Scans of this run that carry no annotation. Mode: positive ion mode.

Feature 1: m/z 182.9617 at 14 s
	162.9937: 999
	134.9987: 908
	153.0093: 619
	172.9778: 171
	116.9881: 94
	144.9830: 75
	105.0032: 37

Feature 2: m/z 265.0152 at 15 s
	122.0712: 999
	218.9837: 839
	144.0477: 258
	200.9728: 88
	241.9994: 77
	190.9888: 66
	84.9598: 54
	84.0810: 37
	81.0449: 33

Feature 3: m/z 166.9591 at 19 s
	156.9748: 999
	138.9638: 34

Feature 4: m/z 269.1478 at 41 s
	269.1469: 999
	84.0810: 182
	110.0712: 155
	88.0394: 119
	70.0653: 104
	156.0770: 94
	234.0404: 85
	148.1126: 83
	136.0759: 59

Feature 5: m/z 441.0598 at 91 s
	282.0285: 999
	264.0180: 676
	441.0609: 156
	238.0388: 150
	256.0495: 125
	246.0083: 43
	300.0389: 40
	236.0235: 37
	220.0284: 35

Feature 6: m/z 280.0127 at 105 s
	226.0388: 999
	208.0281: 968
	270.0286: 946
	252.0179: 276
	190.0172: 66
	280.0147: 59
	244.0493: 43

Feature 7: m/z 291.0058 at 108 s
	224.0006: 999
	267.9904: 888
	112.1121: 498
	205.9899: 393
	196.0055: 333
	286.0006: 128
	131.9742: 120
	291.0065: 96
	113.1154: 86
	134.0599: 85
	242.0115: 79
	149.9852: 78
	179.0364: 61
	151.9797: 58
	214.9637: 54
	247.0992: 52
	167.9741: 52
	195.9694: 51
	213.9802: 50
	185.9852: 46
	181.9898: 45
	69.0702: 42

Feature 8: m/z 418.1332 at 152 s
	418.1333: 999
	261.1111: 502
	264.1131: 114
	293.1158: 108
	260.1186: 31
	343.0862: 24
	276.1131: 19
	262.1201: 17
	184.0996: 17

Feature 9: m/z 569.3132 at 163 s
	569.3152: 999
	86.0965: 185
	70.0654: 146
	120.0810: 113
	72.0812: 99
	317.1132: 96
	448.3585: 84
	544.6980: 76
	224.9075: 69

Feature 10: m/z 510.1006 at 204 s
	249.0569: 999
	94.0526: 540
	266.0359: 376
	184.0870: 301
	260.1181: 243
	95.0604: 204
	234.0462: 135
	261.1254: 125
	292.1095: 115
	185.0952: 108
	340.0748: 94
	180.1022: 93
	326.0947: 62
	167.0734: 55
	259.1105: 53
	156.0118: 53
	276.1138: 45
	157.0067: 40
	182.0831: 37
	168.0811: 34
	385.1419: 32
	291.1000: 31

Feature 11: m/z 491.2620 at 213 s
	491.2604: 999
	180.1016: 222
	357.1676: 195
	187.1482: 172
	175.1484: 155
	145.1013: 133
	201.1647: 132
	107.0854: 115
	375.1770: 108
	263.1667: 106
	173.1311: 102
	191.1423: 100
	437.3063: 99
	83.0855: 98
	168.1028: 93
	234.1602: 90
	55.0547: 86
	147.1176: 78
	234.0110: 78
	414.0122: 73
	171.0646: 73
	473.2532: 71

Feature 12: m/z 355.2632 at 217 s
	355.2638: 999
	213.1642: 135
	81.0700: 135
	199.1484: 113
	107.0856: 110
	147.1169: 107
	159.1168: 97
	105.0699: 93
	95.0857: 84
	93.0701: 82
	161.1327: 76
	83.0859: 70
	84.0808: 67
	133.1010: 64
	131.0850: 62
	135.1167: 62
	119.0853: 57
	69.0703: 53
	185.1324: 50
	171.1172: 49
	145.1007: 46
	121.1014: 42

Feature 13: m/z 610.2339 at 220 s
	180.1020: 999
	485.1491: 431
	303.1703: 341
	181.1055: 222
	214.0976: 195
	304.1738: 158
	287.1252: 153
	228.1133: 117
	124.0755: 86
	182.0815: 50
	317.1512: 44
	602.9345: 32

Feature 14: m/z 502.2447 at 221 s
	502.2433: 999
	484.2325: 162
	180.1022: 113
	466.2209: 113
	166.0502: 92
	300.1228: 81
	359.1365: 79
	126.0912: 65
	430.8905: 59
	75.0488: 54
	54.0703: 44

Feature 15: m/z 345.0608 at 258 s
	345.0608: 999
	330.0372: 391
	241.2362: 106
	313.1063: 64

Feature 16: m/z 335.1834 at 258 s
	335.1825: 999
	210.1123: 233
	95.0859: 77
	258.3177: 65
	210.0327: 62
	84.9607: 58
	50.9977: 47

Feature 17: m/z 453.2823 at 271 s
	453.2830: 999
	393.2604: 108
	95.0853: 71
	199.1492: 68
	91.8638: 63
	107.0854: 56
	253.8585: 54
	119.0859: 52
	147.1164: 49
	86.9572: 48
	343.2060: 48
	67.9156: 40

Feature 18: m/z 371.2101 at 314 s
	267.1632: 999
	371.2109: 549
	325.2051: 183
	98.9753: 166
	285.1733: 146
	269.1790: 120
	115.0066: 104
	116.9859: 99
	343.2142: 85
	133.0169: 73
	134.9966: 59
	56.9653: 45
	95.0854: 40
	307.1938: 35
	67.0545: 31

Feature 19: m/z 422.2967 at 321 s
	422.2953: 999
	196.0602: 269
	197.0637: 177
	198.0654: 106
	178.0497: 85
	179.0540: 59
	144.0842: 58
	332.4137: 53

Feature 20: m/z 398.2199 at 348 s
	189.0056: 999
	271.0840: 718
	203.0211: 560
	215.0576: 519
	299.1159: 504
	174.9901: 478
	185.0105: 422
	339.1836: 383
	375.1830: 286
	199.0261: 280
	373.1882: 247
	217.0544: 235
	273.0786: 222
	289.0945: 214
	213.0416: 197
	170.9950: 178
	337.1669: 158
	181.0522: 151
	131.0000: 148
	191.0011: 143
	355.1788: 141
	167.0366: 129

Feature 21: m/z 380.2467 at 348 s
	339.2204: 999
	357.2315: 561
	321.2098: 405
	189.0056: 174
	339.1827: 145
	203.0215: 107
	174.9900: 82
	185.0107: 79
	199.0261: 74
	375.2426: 64
	337.1687: 53
	213.0421: 40
	102.0550: 39
	170.9949: 38
	217.0370: 30

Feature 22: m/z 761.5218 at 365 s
	377.2367: 999
	98.9754: 326
	116.9858: 182
	423.2431: 139
	335.2260: 128
	359.2256: 72
	134.9966: 68
	84.9598: 33

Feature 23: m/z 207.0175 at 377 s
	115.9642: 999
	133.9747: 488
	184.0017: 227
	165.9911: 86
	156.9907: 55
	116.9721: 45

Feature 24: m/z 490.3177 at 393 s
	178.0500: 999
	238.0711: 781
	134.0601: 637
	348.2535: 308
	160.0394: 263
	490.3149: 124
	196.0607: 97
	330.2427: 80
	388.2849: 59
	238.0945: 53
	132.0439: 46
	430.2976: 31

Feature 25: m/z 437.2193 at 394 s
	437.2225: 999
	181.0523: 346
	157.0159: 332
	199.0262: 323
	283.0498: 308
	195.0680: 307
	171.0318: 300
	269.0316: 298
	190.9850: 289
	187.0266: 273
	183.0315: 266
	195.0316: 246
	349.2037: 234
	185.0106: 231
	172.9747: 208
	227.0213: 207
	169.0157: 205
	209.0472: 200
	131.0002: 196
	297.0638: 195
	213.0420: 189
	185.0472: 185

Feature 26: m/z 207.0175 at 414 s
	115.9642: 999
	133.9747: 440
	184.0016: 193
	165.9910: 80
	156.9910: 55
	116.9719: 41

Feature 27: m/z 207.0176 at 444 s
	115.9641: 999
	133.9746: 488
	184.0016: 228
	165.9912: 91
	156.9904: 60
	116.9722: 37

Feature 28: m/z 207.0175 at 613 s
	115.9641: 999
	133.9746: 422
	184.0015: 198
	165.9910: 83
	156.9907: 53
	116.9718: 50
	165.1134: 40
	124.0870: 32

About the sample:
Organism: Homo sapiens
Acquired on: Q Exactive
Treatment: Rox diet
Time: 14 days after diet start
Clinical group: rheumatoid arthritis
Material: feces
Study: Pilot Data - Human Rheumatoid arthritis
Keywords: blood serum, blood plasma, fecal, human, metabolomics
